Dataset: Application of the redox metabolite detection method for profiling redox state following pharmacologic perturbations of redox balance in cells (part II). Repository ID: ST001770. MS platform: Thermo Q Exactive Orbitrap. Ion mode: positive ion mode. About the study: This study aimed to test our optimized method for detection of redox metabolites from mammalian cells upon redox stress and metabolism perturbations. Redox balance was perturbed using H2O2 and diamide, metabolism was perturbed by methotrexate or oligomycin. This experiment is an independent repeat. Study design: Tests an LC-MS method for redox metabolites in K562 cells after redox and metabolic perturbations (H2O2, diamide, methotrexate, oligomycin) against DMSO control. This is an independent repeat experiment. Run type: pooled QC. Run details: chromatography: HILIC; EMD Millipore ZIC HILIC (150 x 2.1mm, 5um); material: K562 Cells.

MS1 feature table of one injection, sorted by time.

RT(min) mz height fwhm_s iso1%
15.48 239.932 4.6e4 127 -
15.48 181.031 4.2e4 70 -
15.48 300.201 3.9e4 39 -
15.59 125.096 4.9e4 85 -
15.59 130.933 4.7e4 164 -
15.59 280.162 3.6e4 15 -
15.63 146.159 5.9e4 22 -
15.63 383.217 4.5e4 48 -
15.63 430.000 4.0e4 20 -
15.63 113.060 3.6e4 13 -
15.63 250.188 3.5e4 26 -
15.67 710.362 4.3e4 26 -
15.70 141.051 6.4e4 254 -
15.70 172.097 5.4e4 101 -
15.70 300.644 4.7e4 13 -
15.74 621.442 8.2e4 15 -
15.74 142.122 4.4e4 109 -
15.74 372.065 3.5e4 74 -
15.74 261.120 3.5e4 61 -
15.78 124.041 5.0e4 33 -
15.78 225.196 4.3e4 116 -
15.78 374.062 3.7e4 26 -
15.78 261.242 3.7e4 92 -
15.81 146.171 5.1e4 13 -
15.85 217.950 7.0e4 219 -
15.92 146.159 5.1e4 48 -
15.92 212.084 4.2e4 15 -
15.92 177.957 4.2e4 70 -
15.96 172.133 6.6e4 278 -
15.96 399.346 4.9e4 212 -
15.96 219.195 4.7e4 164 -
15.96 153.050 4.4e4 193 -
15.96 238.898 4.0e4 24 -
15.96 193.158 3.9e4 72 -
15.96 233.174 3.9e4 123 -
15.96 266.966 3.7e4 61 -
16.00 227.175 3.5e4 15 -
16.03 621.317 4.1e4 22 -
16.03 120.023 3.4e4 37 -
16.07 710.077 9.5e4 33 -
16.07 257.967 3.8e4 44 -
16.07 236.897 3.8e4 169 -
16.10 261.120 4.8e4 15 -
16.10 114.955 3.7e4 109 -
16.10 357.282 3.4e4 18 -
16.14 102.091 3.7e4 61 -
16.18 211.169 4.1e4 169 -
16.18 127.075 3.6e4 184 -
16.18 374.062 3.5e4 20 -
16.21 186.149 3.8e4 57 -
16.25 117.091 4.4e4 217 -
16.29 213.094 4.1e4 175 -
16.29 260.879 3.9e4 79 -
16.32 154.948 5.9e4 239 -
16.40 177.054 4.7e4 184 -
16.43 154.086 6.0e4 258 -
16.43 215.157 3.6e4 31 -
16.43 312.227 3.5e4 13 -
16.47 365.206 3.5e4 68 -
16.51 125.036 5.8e4 245 -
16.51 230.175 3.7e4 55 -
16.54 146.159 5.1e4 31 -
16.54 167.106 5.0e4 271 -
16.58 274.943 5.2e4 169 -
16.58 176.923 3.8e4 59 -
16.58 142.122 3.5e4 112 -
16.65 179.990 6.0e4 239 -
16.65 709.789 3.9e4 9 -
16.65 183.101 3.8e4 24 -
16.69 238.897 4.2e4 77 -
16.69 304.174 3.5e4 35 -
16.73 100.039 3.6e4 118 -
16.73 197.153 3.4e4 66 -
16.76 212.084 4.2e4 15 -
16.80 710.361 3.8e4 13 -
16.91 155.118 4.3e4 166 -
16.94 155.982 4.9e4 217 -
16.98 124.040 4.8e4 175 -
17.02 146.160 4.2e4 11 -
17.05 193.133 4.1e4 96 -
17.05 193.158 3.7e4 131 -
17.09 710.076 6.5e4 26 -
17.20 148.060 3.8e4 169 -
17.24 621.317 6.9e4 13 -
17.24 197.017 6.6e4 215 -
17.24 100.024 5.7e4 258 -
17.24 128.070 5.2e4 274 -
17.24 146.159 5.2e4 48 -
17.24 119.039 4.6e4 26 -
17.24 212.084 4.5e4 9 -
17.24 98.984 4.3e4 81 -
17.24 226.159 3.5e4 28 -
17.24 227.175 3.4e4 31 -
17.24 185.153 3.4e4 42 -
17.27 193.143 5.3e4 276 -
17.27 149.117 5.1e4 280 -
17.27 445.119 4.4e4 173 -
17.27 177.113 3.6e4 28 -
17.31 220.919 7.6e4 258 -
17.31 177.091 4.0e4 57 -
17.35 198.001 8.9e4 197 -
17.35 611.183 4.3e4 151 -
17.35 181.031 3.7e4 116 -
17.35 259.962 3.5e4 96 -
17.38 709.932 7.5e4 28 -
17.38 149.060 4.6e4 166 -
17.38 550.216 3.4e4 64 -
17.38 447.346 3.4e4 107 -
17.42 709.788 4.0e4 15 -
17.42 100.076 3.8e4 31 -
17.42 236.112 3.4e4 101 -
17.46 400.243 6.4e4 271 -
17.46 212.084 4.6e4 20 -
17.46 198.097 3.4e4 39 -
17.49 257.967 3.4e4 42 -
17.56 296.925 9.8e4 177 -
17.56 169.122 6.2e4 295 -
17.56 139.018 5.8e4 140 -
17.56 464.143 4.4e4 153 -
17.56 198.112 4.4e4 228 -
17.56 185.117 4.1e4 24 -
17.56 113.107 3.9e4 74 -
17.56 198.123 3.5e4 33 -
17.56 195.088 3.4e4 55 -
17.64 374.902 4.5e4 173 -
17.64 209.153 3.9e4 145 -
17.67 124.041 4.5e4 79 -
17.71 233.967 4.4e4 173 -
17.71 157.122 4.2e4 153 -
17.71 212.105 4.0e4 9 -
17.71 265.179 3.6e4 77 -
17.78 183.101 3.4e4 109 -
17.82 297.959 5.9e4 151 -
17.82 146.159 5.7e4 33 -
17.82 225.196 3.6e4 116 -
17.82 372.065 3.5e4 24 -
17.82 304.174 3.5e4 15 -
17.86 123.040 3.2e5 81 -
17.86 273.959 5.7e4 164 -
17.86 207.174 5.1e4 267 -
17.86 153.091 5.1e4 197 -
17.86 207.159 3.9e4 79 -
17.86 213.094 3.8e4 28 -
17.86 365.206 3.7e4 70 -
17.89 96.957 5.2e4 258 -
17.97 256.263 3.4e4 33 -
18.00 285.183 4.3e4 11 -
18.00 257.153 3.6e4 37 -
18.00 200.938 3.6e4 13 -
18.00 111.055 3.5e4 31 -
18.00 458.688 3.5e4 22 -
18.04 260.911 6.4e4 247 -
18.04 621.442 4.3e4 9 -
18.04 709.932 3.6e4 15 -
18.08 174.001 3.6e4 28 -
18.11 238.898 4.1e4 55 -
18.18 146.159 5.1e4 18 -
18.18 102.013 5.1e4 118 -
18.18 226.159 3.5e4 79 -
18.18 214.939 3.5e4 28 -
18.26 362.897 5.4e4 96 -
18.26 177.054 4.2e4 74 -
18.26 290.268 4.2e4 131 -
18.26 177.039 3.5e4 61 -
18.29 120.972 1.0e5 252 -
18.33 203.993 4.5e4 145 -
18.33 684.200 4.1e4 83 -
18.33 300.644 3.5e4 9 -
18.33 100.039 3.5e4 63 -
18.37 143.039 2.1e5 226 -
18.37 181.939 6.7e4 28 -
18.37 146.159 6.3e4 22 -
18.37 166.107 6.2e4 276 -
18.37 709.932 4.5e4 22 -
18.37 131.162 3.6e4 44 -
18.37 142.086 3.5e4 50 -
18.37 113.107 3.5e4 28 -
18.37 215.973 3.5e4 46 -
18.40 214.099 6.9e4 285 -
18.40 120.023 5.5e4 131 -
18.40 146.160 4.8e4 11 -
18.40 86.060 4.1e4 63 -
18.44 213.159 3.8e4 112 -
18.51 119.085 1.0e5 26 -
18.51 219.982 7.1e4 136 -
18.51 198.962 5.7e4 112 -
18.51 153.127 4.3e4 94 -
18.51 119.039 4.2e4 24 -
18.51 710.076 4.1e4 13 -
18.51 367.295 3.6e4 42 -
18.59 244.902 5.6e4 57 -
18.59 128.107 4.3e4 173 -
18.59 196.967 4.2e4 48 -
18.59 260.879 4.1e4 96 -
18.59 187.945 3.7e4 13 -
18.62 162.929 1.5e5 261 -
18.62 218.948 1.2e5 77 -
18.62 155.118 3.8e4 11 -
18.62 195.088 3.7e4 24 -
18.66 186.944 2.9e5 70 -
